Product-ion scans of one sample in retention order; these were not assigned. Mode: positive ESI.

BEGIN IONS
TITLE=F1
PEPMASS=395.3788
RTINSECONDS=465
81.0735 19
105.0746 20
107.0897 25
123.1193 20
131.0896 31
133.1053 46
145.1050 100
147.1218 46
157.1062 23
159.1217 96
173.1373 26
199.1547 19
213.1700 21
395.3790 95
END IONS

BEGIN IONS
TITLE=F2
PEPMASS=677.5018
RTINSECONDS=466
337.1150 17
338.1221 4
365.1483 40
366.1516 9
631.4124 1
675.4476 1
675.4716 2
677.5024 100
END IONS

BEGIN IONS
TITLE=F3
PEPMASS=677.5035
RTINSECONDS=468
337.1147 31
338.1199 5
365.1482 66
366.1505 11
367.1569 2
677.5030 100
END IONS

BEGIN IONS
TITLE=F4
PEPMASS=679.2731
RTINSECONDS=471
337.1152 48
338.1187 11
365.1468 91
366.1502 22
367.1584 4
677.5009 100
END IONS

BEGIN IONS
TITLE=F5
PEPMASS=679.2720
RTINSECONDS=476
337.1150 49
338.1149 9
365.1463 100
366.1504 26
677.5005 43
END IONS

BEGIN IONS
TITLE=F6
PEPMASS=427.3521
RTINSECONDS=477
147.1237 6
149.1361 5
151.0787 5
179.0749 7
197.0849 6
225.0823 4
231.2154 4
239.1828 5
273.2316 8
311.2935 4
381.3268 19
382.3292 7
393.3687 5
427.3514 100
END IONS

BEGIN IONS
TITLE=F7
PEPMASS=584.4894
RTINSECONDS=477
89.0627 37
125.1018 28
133.0918 85
177.1152 100
267.1651 57
371.2453 72
484.3752 30
567.4639 28
581.3769 27
END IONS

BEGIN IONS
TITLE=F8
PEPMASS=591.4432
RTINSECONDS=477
411.3744 100
412.3784 31
413.3804 5
429.3876 4
589.4456 22
END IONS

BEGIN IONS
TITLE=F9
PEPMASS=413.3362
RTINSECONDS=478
133.1035 1
159.1221 2
393.3618 2
411.3251 2
411.3734 10
413.3363 100
END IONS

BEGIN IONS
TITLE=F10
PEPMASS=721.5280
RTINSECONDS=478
337.1137 1
407.0664 1
411.3729 2
540.4445 1
718.4997 1
719.4698 3
721.5280 100
END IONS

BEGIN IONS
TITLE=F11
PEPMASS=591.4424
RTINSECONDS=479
411.3744 100
412.3782 31
413.3819 5
429.3816 4
589.4468 20
END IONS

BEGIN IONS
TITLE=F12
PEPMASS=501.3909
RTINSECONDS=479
411.3726 1
499.3721 2
501.3905 100
END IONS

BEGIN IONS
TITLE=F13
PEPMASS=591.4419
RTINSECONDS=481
411.3738 46
412.3774 15
589.4443 100
END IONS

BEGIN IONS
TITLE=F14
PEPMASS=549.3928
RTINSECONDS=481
171.0684 2
233.0877 2
337.1148 10
338.1184 3
545.4236 1
546.3511 1
546.4227 33
546.4942 2
547.3778 11
547.4174 9
549.3922 100
END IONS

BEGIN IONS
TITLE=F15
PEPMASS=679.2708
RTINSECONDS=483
337.1144 50
338.1183 12
365.1468 100
366.1492 21
677.4991 47
END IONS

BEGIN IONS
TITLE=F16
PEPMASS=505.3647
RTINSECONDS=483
502.3925 80
503.3959 29
505.3644 100
END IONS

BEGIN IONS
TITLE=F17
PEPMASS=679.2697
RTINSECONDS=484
337.1147 52
338.1165 10
365.1463 100
366.1505 21
367.1505 3
677.4995 37
END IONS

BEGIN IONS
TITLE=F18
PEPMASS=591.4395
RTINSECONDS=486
337.1155 3
411.3743 100
412.3772 35
413.3788 5
429.3846 5
589.4434 81
591.4462 7
END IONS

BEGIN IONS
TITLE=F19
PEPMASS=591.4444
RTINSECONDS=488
411.3721 21
412.3767 9
589.4444 100
591.4480 10
END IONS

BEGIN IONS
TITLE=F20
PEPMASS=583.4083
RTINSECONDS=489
89.0652 4
133.0900 5
175.1361 2
267.1656 3
337.1124 2
483.3788 3
558.0234 2
580.4028 4
580.8806 3
581.3771 4
581.4236 4
583.4059 100
END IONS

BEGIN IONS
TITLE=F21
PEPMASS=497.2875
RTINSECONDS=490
277.2273 11
295.2335 7
385.1601 27
441.2225 41
442.2255 8
494.3452 7
495.2639 17
495.3210 8
495.3611 12
497.2875 100
END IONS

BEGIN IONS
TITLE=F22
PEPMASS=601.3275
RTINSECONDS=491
179.0726 10
259.0410 12
315.1052 35
316.1079 4
443.1911 2
471.1873 10
499.2534 8
500.2617 3
501.2713 4
527.2519 14
528.2531 5
545.2619 14
546.2663 4
601.3264 100
END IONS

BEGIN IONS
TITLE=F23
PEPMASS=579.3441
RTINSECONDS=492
152.9987 6
162.9834 7
180.9946 45
199.0057 8
216.9961 7
219.0108 7
235.0064 37
237.0597 9
244.9912 20
263.0021 100
264.0056 8
319.0661 14
393.1415 7
449.2047 10
END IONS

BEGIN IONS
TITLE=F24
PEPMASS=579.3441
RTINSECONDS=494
152.9989 8
162.9833 8
180.9945 48
199.0053 9
216.9951 8
219.0112 10
235.0063 41
237.0585 8
244.9906 21
263.0020 100
264.0060 9
319.0659 14
393.1403 6
449.2039 6
END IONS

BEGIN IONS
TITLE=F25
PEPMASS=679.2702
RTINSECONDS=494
101.0732 3
337.1140 48
338.1178 7
365.1459 100
366.1498 19
END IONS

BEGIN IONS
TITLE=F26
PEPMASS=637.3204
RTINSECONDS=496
147.1198 6
239.0558 3
325.2054 7
337.0318 21
337.1123 9
393.0962 28
394.1028 5
469.1355 3
525.1918 27
526.1949 10
581.2579 100
582.2612 33
583.2650 4
637.3212 40
END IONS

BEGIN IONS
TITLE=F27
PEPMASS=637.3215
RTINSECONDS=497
147.1230 4
325.2057 14
337.0329 23
337.1154 10
393.0999 26
394.0963 6
525.1920 29
526.1948 9
581.2570 100
582.2589 34
583.2614 7
635.4149 4
635.4630 4
637.3217 40
END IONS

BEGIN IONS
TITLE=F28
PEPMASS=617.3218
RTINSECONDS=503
179.0709 10
259.0411 12
269.1425 29
315.1046 33
317.1805 11
389.1803 16
413.9885 11
455.9981 11
476.0050 10
477.9982 17
540.0186 56
558.0291 16
561.2567 10
617.3227 100
END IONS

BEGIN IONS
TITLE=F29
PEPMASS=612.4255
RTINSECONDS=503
175.1373 3
179.0707 3
259.0460 2
269.1449 3
283.2689 3
315.1041 9
317.1812 11
333.1141 3
389.1819 4
609.3358 3
609.4349 5
610.3472 3
610.4567 3
612.4274 100
END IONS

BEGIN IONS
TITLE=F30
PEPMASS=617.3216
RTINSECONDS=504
259.0395 15
269.1420 17
315.1058 27
317.1794 16
389.1791 15
393.9789 15
415.9841 11
456.0015 14
476.0061 20
477.9998 36
540.0176 75
558.0316 27
615.4398 23
617.3209 100
END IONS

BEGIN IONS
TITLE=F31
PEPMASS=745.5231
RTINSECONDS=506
309.2850 2
337.1108 2
365.1451 3
743.4749 3
745.5239 100
END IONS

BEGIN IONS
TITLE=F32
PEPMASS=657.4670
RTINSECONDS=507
305.1804 1
310.2931 1
337.1221 1
340.1192 1
654.4232 1
654.4656 1
655.4033 1
655.4471 2
657.4691 100
END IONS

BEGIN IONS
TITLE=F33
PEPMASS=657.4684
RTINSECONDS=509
337.1141 2
338.1180 2
339.1276 2
340.1246 1
654.4639 1
655.4637 5
657.4692 100
END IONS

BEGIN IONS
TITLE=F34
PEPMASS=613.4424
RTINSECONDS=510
315.2011 1
317.1808 10
318.1826 2
611.4199 23
611.9217 15
613.4416 100
END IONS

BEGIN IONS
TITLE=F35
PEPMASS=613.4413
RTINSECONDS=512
317.1796 13
427.3678 5
610.4055 4
611.3320 4
611.4205 31
611.9201 23
613.4414 100
END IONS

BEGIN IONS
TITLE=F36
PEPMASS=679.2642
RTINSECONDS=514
337.1125 50
338.1138 7
365.1439 100
366.1457 23
367.1461 4
END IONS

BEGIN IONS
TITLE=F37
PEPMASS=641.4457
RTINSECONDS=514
175.1339 2
325.2075 12
326.2094 2
337.1123 5
338.1209 1
389.2605 2
447.2990 3
638.4484 1
639.4333 3
641.4482 100
END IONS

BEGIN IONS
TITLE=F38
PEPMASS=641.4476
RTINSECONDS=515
117.0959 1
305.1656 2
325.2043 8
326.2072 2
337.1129 9
338.1125 2
389.2637 1
447.3027 2
638.4484 2
639.4163 3
641.4464 100
END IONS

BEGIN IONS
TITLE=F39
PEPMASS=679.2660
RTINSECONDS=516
337.1119 44
338.1163 10
365.1442 100
366.1475 23
END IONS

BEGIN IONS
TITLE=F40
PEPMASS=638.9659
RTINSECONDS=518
175.1362 16
233.1779 20
309.2837 16
325.2043 74
326.2039 17
337.1113 100
338.1152 19
447.3047 19
635.4410 16
635.5035 17
636.4427 17
636.5042 18
637.3911 21
637.4464 32
END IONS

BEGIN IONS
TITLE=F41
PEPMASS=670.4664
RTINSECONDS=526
175.1353 1
325.2063 3
331.2199 1
365.1436 4
366.1502 2
505.3423 1
667.4142 4
667.5135 4
668.4151 3
668.5199 2
670.4680 100
END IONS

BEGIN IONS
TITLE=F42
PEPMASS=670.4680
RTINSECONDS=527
157.1095 2
175.1372 1
233.1787 1
325.2062 1
365.1420 4
389.2659 1
447.2983 2
563.3768 1
621.4297 1
667.4439 3
667.5255 5
668.4268 2
668.5236 2
670.4678 100
END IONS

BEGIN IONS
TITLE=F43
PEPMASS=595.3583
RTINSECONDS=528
261.1364 3
537.2812 5
539.2953 13
540.2929 3
592.4419 3
593.3367 21
593.4105 6
595.3565 100
END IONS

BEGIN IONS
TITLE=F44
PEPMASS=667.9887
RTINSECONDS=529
117.0924 80
175.1378 59
325.2065 60
365.1454 74
371.2515 29
389.2560 54
407.2117 63
447.3075 35
664.4623 37
665.4033 37
665.4966 100
666.4397 37
END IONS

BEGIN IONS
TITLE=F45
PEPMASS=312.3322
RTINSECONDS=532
88.0812 8
105.0356 20
116.9719 5
135.0810 4
149.0619 65
150.0635 7
312.3305 100
END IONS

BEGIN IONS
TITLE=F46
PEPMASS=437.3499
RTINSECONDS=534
95.0889 4
109.1036 4
121.1040 4
123.1196 4
135.1193 7
149.1006 5
177.1671 6
189.1688 6
215.1847 3
233.1941 6
235.1745 9
287.2416 12
423.3725 8
437.3499 100
END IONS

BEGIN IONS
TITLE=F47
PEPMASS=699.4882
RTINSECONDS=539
117.0942 2
157.1003 1
175.1276 1
233.1754 2
337.1082 2
401.2380 1
447.3011 3
459.3338 2
505.3426 1
563.3867 1
696.4587 1
697.4702 1
697.9788 1
699.4884 100
END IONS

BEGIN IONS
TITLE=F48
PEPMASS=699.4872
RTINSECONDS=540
99.0840 1
115.0795 1
117.0944 2
175.1363 2
186.1278 1
384.3304 1
389.2652 1
447.2964 1
505.3409 1
563.3846 2
679.4694 1
697.4228 1
697.4873 1
699.4882 100
END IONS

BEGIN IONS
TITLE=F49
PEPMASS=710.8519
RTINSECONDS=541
108.0891 15
115.0772 10
117.0921 12
137.1071 12
166.1298 9
175.1396 14
233.1807 9
365.1423 100
366.1447 31
367.1539 10
447.3053 7
621.4332 7
707.4856 15
708.5085 7
END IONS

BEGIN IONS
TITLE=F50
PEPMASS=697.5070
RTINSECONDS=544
115.0779 4
117.0706 4
117.0938 5
227.1350 4
355.3019 14
384.3328 100
385.3344 15
401.2323 4
401.3594 50
402.3575 5
447.3003 4
563.3820 4
665.6105 32
666.6079 6
END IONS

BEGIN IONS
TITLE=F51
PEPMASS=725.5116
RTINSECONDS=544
174.0746 4
351.2396 4
563.3860 4
723.4050 9
723.4911 8
723.6111 100
END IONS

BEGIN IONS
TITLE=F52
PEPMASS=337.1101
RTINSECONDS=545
256.2658 5
298.3132 17
337.1107 100
END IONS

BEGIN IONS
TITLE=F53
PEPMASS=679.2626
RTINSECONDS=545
175.1333 4
337.1103 50
338.1135 9
364.3640 4
365.1420 100
366.1454 19
367.1467 4
381.3884 14
382.3958 3
645.6375 23
646.6404 6
663.6442 4
677.4573 3
END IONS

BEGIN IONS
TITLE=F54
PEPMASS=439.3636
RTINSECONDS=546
93.0741 5
121.1042 8
133.1051 5
135.1195 8
137.1356 8
147.1190 5
149.0975 4
163.1504 5
189.1653 5
233.1586 5
233.1947 5
287.2439 7
301.2185 7
439.3636 100
END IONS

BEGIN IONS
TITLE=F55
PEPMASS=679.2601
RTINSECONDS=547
337.1104 44
338.1151 11
364.3631 5
365.1423 100
366.1451 23
381.3914 23
382.3976 4
645.6409 22
646.6423 8
677.4591 4
END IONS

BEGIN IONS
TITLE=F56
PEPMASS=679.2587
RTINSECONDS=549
337.1096 49
338.1104 11
365.1417 100
366.1442 20
381.3887 11
645.6409 16
646.6440 4
677.4566 3
END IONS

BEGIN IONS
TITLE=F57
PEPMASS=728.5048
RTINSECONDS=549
175.1362 2
313.1976 2
389.2532 2
447.3022 2
505.3356 3
724.9828 9
725.4084 2
725.5037 38
725.6146 2
725.8418 37
726.1730 26
726.5113 9
726.8397 2
728.5073 100
END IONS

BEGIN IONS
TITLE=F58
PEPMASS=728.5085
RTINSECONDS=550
233.1773 1
447.3030 2
505.3391 2
563.3861 1
621.4257 2
679.4762 2
724.9738 2
725.5086 13
725.8432 17
725.9852 2
726.1770 12
726.5042 5
726.8455 4
728.5081 100
END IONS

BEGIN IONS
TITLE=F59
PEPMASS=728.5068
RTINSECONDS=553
117.0954 2
337.1130 4
338.1056 1
389.2608 1
447.2950 1
505.3485 1
621.4265 1
679.4661 2
725.5042 11
725.8389 15
726.1730 7
726.5085 5
726.8383 2
728.5073 100
END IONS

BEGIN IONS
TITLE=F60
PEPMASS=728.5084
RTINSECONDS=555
117.0935 2
337.1087 5
389.2564 2
447.2997 3
505.3426 1
563.3864 2
724.9771 1
725.4099 2
725.5027 19
725.8417 22
726.1744 18
726.5071 7
726.8460 4
728.5060 100
END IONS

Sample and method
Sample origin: Homo sapiens
Acquired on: maXis
Preparation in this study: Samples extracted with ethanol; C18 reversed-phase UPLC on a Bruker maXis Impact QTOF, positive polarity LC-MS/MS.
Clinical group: healthy late preterm infant
Method: C18 RP-UPLC maXis Impact positive mode
Material: skin swab
Tags: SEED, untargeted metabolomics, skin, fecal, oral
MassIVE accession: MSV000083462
